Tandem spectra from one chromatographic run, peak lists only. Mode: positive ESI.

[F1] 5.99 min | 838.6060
{"peakList": [[838.6057,0.152],[780.5530,1.000],[184.0735,0.106]]}

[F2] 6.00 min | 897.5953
{"peakList": [[897.5986,0.184],[703.5739,1.000],[184.0736,0.164]]}

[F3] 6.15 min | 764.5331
{"peakList": [[706.5353,0.940],[623.5016,1.000],[339.2878,0.041],[337.2716,0.036],[184.0729,0.422]]}

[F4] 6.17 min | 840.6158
{"peakList": [[840.6153,0.202],[782.5677,1.000],[184.0729,0.124]]}

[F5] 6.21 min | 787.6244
{"peakList": [[733.5494,0.020],[732.5508,0.023],[729.5860,1.000],[728.4742,0.035],[727.5659,0.099],[662.1053,0.020],[550.3246,0.028],[478.3315,0.021],[185.0758,0.046],[184.0730,0.441]]}

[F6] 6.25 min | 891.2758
{"peakList": [[891.2767,1.000],[888.3741,0.020],[833.5882,0.150],[833.5405,0.010],[832.6131,0.010],[832.5800,0.131],[184.0717,0.044],[59.0901,0.005],[59.0712,0.007],[59.0625,0.052]]}

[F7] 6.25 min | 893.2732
{"peakList": [[893.2693,1.000],[835.6443,0.027],[834.5868,0.062],[829.5695,0.062],[806.6003,0.013],[806.5836,0.104],[806.5609,0.035],[184.0761,0.023],[60.0694,0.009],[59.0688,0.009],[59.0629,0.065]]}

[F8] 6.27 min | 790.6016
{"peakList": [[757.5615,0.048],[756.5544,0.050],[732.5545,1.000],[649.5212,0.026],[369.3523,0.035],[184.0738,0.292]]}

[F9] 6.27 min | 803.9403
{"peakList": [[784.5745,0.163],[783.5719,1.000],[782.5682,0.740],[745.5497,0.027],[185.0763,0.054],[184.0740,0.667]]}

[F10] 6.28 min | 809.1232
{"peakList": [[807.5622,0.029],[806.5558,0.022],[805.9744,0.024],[794.5649,0.028],[186.0783,0.062],[185.0762,0.162],[184.0737,1.000],[125.0009,0.033]]}

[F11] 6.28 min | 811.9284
{"peakList": [[808.9884,0.040],[807.5771,0.237],[806.5626,0.739],[794.5776,0.079],[783.6037,0.044],[783.5624,0.128],[782.5684,0.805],[611.5446,0.039],[522.3452,0.043],[187.0826,0.045],[186.0791,0.196],[185.0759,0.337],[184.0732,1.000]]}

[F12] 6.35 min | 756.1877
{"peakList": [[736.5873,0.033],[733.5547,0.051],[185.0783,0.023],[184.0728,1.000],[124.9974,0.032]]}

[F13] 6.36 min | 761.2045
{"peakList": [[758.1334,0.025],[186.0776,0.117],[185.0764,0.275],[184.0735,1.000],[124.9999,0.032]]}

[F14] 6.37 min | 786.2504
{"peakList": [[783.5641,0.023],[758.5816,0.040],[758.5489,0.031],[187.0804,0.043],[186.0780,0.290],[185.0760,0.348],[184.0736,1.000],[125.0000,0.039],[86.0990,0.026]]}

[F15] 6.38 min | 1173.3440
{"peakList": [[1173.3335,0.177],[830.5810,0.025],[807.5533,0.035],[806.5670,0.426],[805.5538,0.090],[804.5448,0.094],[783.5764,0.092],[782.5683,1.000],[781.5603,0.032],[781.5305,0.022],[780.5473,0.073],[780.5228,0.023],[760.5627,0.021],[759.5758,0.082],[758.5642,0.472],[184.0728,0.111]]}

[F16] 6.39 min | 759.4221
{"peakList": [[757.1326,0.101],[497.3428,0.023],[496.3384,0.022],[185.0761,0.336],[184.0734,1.000],[125.0005,0.076],[86.0980,0.039]]}

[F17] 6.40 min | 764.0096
{"peakList": [[623.5013,1.000],[621.5121,0.021],[579.5420,0.127],[188.0806,0.022],[187.0819,0.068],[186.0770,0.183],[185.0766,0.126],[184.0729,0.288]]}

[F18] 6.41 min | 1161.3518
{"peakList": [[1161.3365,0.098],[806.5635,0.227],[805.5533,0.045],[804.5479,0.043],[783.5684,0.075],[782.5661,0.974],[781.5524,0.080],[780.5509,0.099],[760.5650,0.023],[759.5693,0.113],[758.5656,1.000],[184.0730,0.113]]}

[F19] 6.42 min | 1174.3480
{"peakList": [[1174.3497,0.102],[832.5821,0.187],[831.5828,0.029],[830.5710,0.028],[809.5873,0.055],[808.5822,0.528],[807.5656,0.061],[806.5624,0.073],[784.5850,0.028],[783.5731,0.143],[782.5685,0.620],[781.5484,0.081],[780.5511,0.047],[760.5718,0.034],[759.5677,0.152],[758.5667,1.000],[184.0736,0.128]]}

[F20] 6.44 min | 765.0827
{"peakList": [[754.5575,0.030],[624.5049,0.157],[623.5005,1.000],[580.5328,0.029],[579.5357,0.236],[354.2803,0.020],[184.0747,0.102]]}

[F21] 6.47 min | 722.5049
{"peakList": [[704.5165,0.049],[581.4938,0.441],[482.2709,0.121],[364.2578,0.540],[362.2448,0.077],[362.2368,0.026],[361.2735,0.131],[359.2567,1.000],[186.0751,0.028],[185.0766,0.094],[184.0723,0.312],[135.1140,0.037],[133.1050,0.048]]}

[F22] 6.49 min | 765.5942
{"peakList": [[624.5049,1.000],[623.4982,0.091],[580.5389,0.413],[579.5373,0.099],[184.0725,0.075]]}

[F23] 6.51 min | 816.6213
{"peakList": [[816.6166,0.203],[758.5673,1.000],[184.0734,0.134]]}

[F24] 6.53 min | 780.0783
{"peakList": [[760.5681,0.053],[759.5706,0.115],[758.5677,1.000],[184.0733,0.231]]}

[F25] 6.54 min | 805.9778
{"peakList": [[786.5921,0.196],[785.5862,1.000],[784.5836,0.863],[783.5722,0.026],[760.5733,0.023],[759.5701,0.064],[758.5670,0.066],[747.5685,0.045],[185.0771,0.042],[184.0735,0.578]]}

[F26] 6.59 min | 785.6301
{"peakList": [[783.0672,0.182],[602.5208,0.021],[497.3409,0.020],[185.0760,0.404],[184.9617,0.034],[184.0733,1.000],[125.0003,0.078],[86.0980,0.035]]}

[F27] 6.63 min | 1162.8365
{"peakList": [[1162.8307,0.140],[809.5878,0.135],[809.5598,0.070],[808.5798,0.221],[806.5604,0.093],[785.5907,0.268],[784.5868,1.000],[783.5720,0.153],[782.5737,0.260],[766.5623,0.047],[760.5709,0.062],[759.5778,0.387],[758.5684,0.937],[733.6216,0.105],[732.6113,0.354],[732.5536,0.047],[731.6046,0.348],[184.0732,0.164]]}

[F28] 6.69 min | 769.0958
{"peakList": [[766.1268,0.032],[753.5851,0.135],[736.5828,0.028],[735.5709,0.081],[734.5688,0.051],[731.6005,0.096],[694.5151,0.031],[627.5259,0.150],[625.5172,0.021],[186.0771,0.071],[185.0763,0.212],[184.0729,1.000],[124.9983,0.035]]}

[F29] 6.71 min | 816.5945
{"peakList": [[816.5894,1.000],[758.5673,0.589],[184.0730,0.220]]}

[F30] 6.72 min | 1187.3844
{"peakList": [[1170.3662,0.030],[810.5881,0.104],[809.5872,0.063],[808.5792,0.120],[806.5665,0.191],[797.5804,0.093],[796.5837,0.087],[786.5936,0.047],[785.5866,0.153],[784.5806,1.000],[782.5620,0.057],[780.5574,0.027],[773.5826,0.045],[772.5819,0.397],[766.5720,0.049],[759.5743,0.071],[758.5655,0.138],[184.0728,0.098]]}

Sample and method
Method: positive mode
Run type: pooled QC
Title: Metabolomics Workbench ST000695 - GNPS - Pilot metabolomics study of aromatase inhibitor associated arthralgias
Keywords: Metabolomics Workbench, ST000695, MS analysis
